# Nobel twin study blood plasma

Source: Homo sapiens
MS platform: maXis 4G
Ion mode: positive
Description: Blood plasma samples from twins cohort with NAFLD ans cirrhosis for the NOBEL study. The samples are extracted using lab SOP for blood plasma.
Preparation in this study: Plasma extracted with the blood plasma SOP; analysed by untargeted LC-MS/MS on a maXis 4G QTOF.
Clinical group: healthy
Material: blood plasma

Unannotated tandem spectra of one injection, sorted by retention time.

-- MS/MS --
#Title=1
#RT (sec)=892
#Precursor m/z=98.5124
MZ | Rel. Int.
--- | ---
77.9990 | 292
78.9991 | 30
82.9961 | 60
86.0057 | 31
87.0043 | 1000
88.0051 | 87
90.9480 | 47
96.0096 | 962
97.0107 | 119

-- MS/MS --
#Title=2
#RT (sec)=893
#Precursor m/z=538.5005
MZ | Rel. Int.
--- | ---
115.9628 | 124
214.9147 | 130
269.8216 | 176
336.7897 | 124
431.9521 | 143
442.4566 | 130
451.4871 | 196
453.9552 | 234
454.9380 | 165
480.4925 | 132
498.4937 | 639
498.9976 | 273
499.1848 | 132
507.4998 | 1000

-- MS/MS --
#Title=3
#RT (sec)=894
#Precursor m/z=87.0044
MZ | Rel. Int.
--- | ---
81.9210 | 112
84.9643 | 81
85.0223 | 147
87.0038 | 1000

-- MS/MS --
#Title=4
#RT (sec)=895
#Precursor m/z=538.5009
MZ | Rel. Int.
--- | ---
246.9145 | 173
321.9188 | 156
386.9792 | 145
442.7115 | 159
443.1729 | 159
451.4854 | 153
453.7292 | 167
486.3383 | 193
489.8027 | 161
498.4915 | 589
498.9914 | 329
507.4955 | 1000
507.9897 | 178
516.4963 | 178

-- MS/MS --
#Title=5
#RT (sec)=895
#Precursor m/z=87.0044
MZ | Rel. Int.
--- | ---
77.0024 | 318
77.9993 | 166
79.9437 | 76
87.0047 | 1000

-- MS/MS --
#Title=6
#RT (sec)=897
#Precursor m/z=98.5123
MZ | Rel. Int.
--- | ---
77.9996 | 148
82.9965 | 32
86.0065 | 48
87.0044 | 1000
88.0039 | 43
96.0096 | 854
97.0099 | 45

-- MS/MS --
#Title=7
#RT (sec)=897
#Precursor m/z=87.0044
MZ | Rel. Int.
--- | ---
77.5010 | 398
77.9992 | 982
80.5280 | 120
83.4083 | 241
83.5045 | 426
87.0043 | 1000

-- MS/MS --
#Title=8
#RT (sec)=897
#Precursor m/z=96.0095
MZ | Rel. Int.
--- | ---
77.9989 | 120
86.0058 | 1000
87.0044 | 402
87.9432 | 77
88.0246 | 148
88.9514 | 88
96.0124 | 151

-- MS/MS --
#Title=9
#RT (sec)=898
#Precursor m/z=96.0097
MZ | Rel. Int.
--- | ---
77.9988 | 168
82.9966 | 69
86.0087 | 35
87.0044 | 1000
90.9461 | 36
96.0093 | 495

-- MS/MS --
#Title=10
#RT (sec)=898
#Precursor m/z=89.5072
MZ | Rel. Int.
--- | ---
77.9998 | 381
78.9979 | 49
79.0167 | 87
81.9365 | 80
83.0081 | 42
83.9992 | 46
84.9952 | 43
86.0064 | 188
87.0039 | 1000
88.0051 | 294

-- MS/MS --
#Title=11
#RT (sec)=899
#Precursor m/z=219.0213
MZ | Rel. Int.
--- | ---
84.9601 | 151
113.9643 | 264
117.9360 | 154
131.9791 | 159
135.9443 | 208
139.9622 | 166
141.9592 | 1000
157.9703 | 204
158.9683 | 281
159.9697 | 723
160.9696 | 180
174.9928 | 172
175.9765 | 238
176.9842 | 237

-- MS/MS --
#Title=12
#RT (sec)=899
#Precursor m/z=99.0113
MZ | Rel. Int.
--- | ---
77.9995 | 183
81.9375 | 82
82.9968 | 32
86.0066 | 121
87.0045 | 1000
88.0042 | 58
90.9480 | 87
95.0111 | 38
96.0096 | 363
97.0102 | 78

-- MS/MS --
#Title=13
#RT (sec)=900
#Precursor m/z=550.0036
MZ | Rel. Int.
--- | ---
115.9589 | 126
133.9696 | 80
166.9433 | 44
508.9833 | 102
517.9891 | 132
525.9920 | 44
526.4871 | 64
526.9919 | 1000
527.4898 | 189
528.0092 | 59
529.4973 | 76
538.5007 | 457
538.9991 | 103
539.4998 | 60

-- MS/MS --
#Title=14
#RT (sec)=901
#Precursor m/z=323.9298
MZ | Rel. Int.
--- | ---
84.9605 | 270
128.8690 | 387
188.8817 | 356
244.8625 | 275
245.8673 | 270
246.8616 | 275
253.8792 | 455
261.8945 | 320
262.8789 | 1000
264.8749 | 306
280.8442 | 419
280.8857 | 734
282.8880 | 306
299.8838 | 306
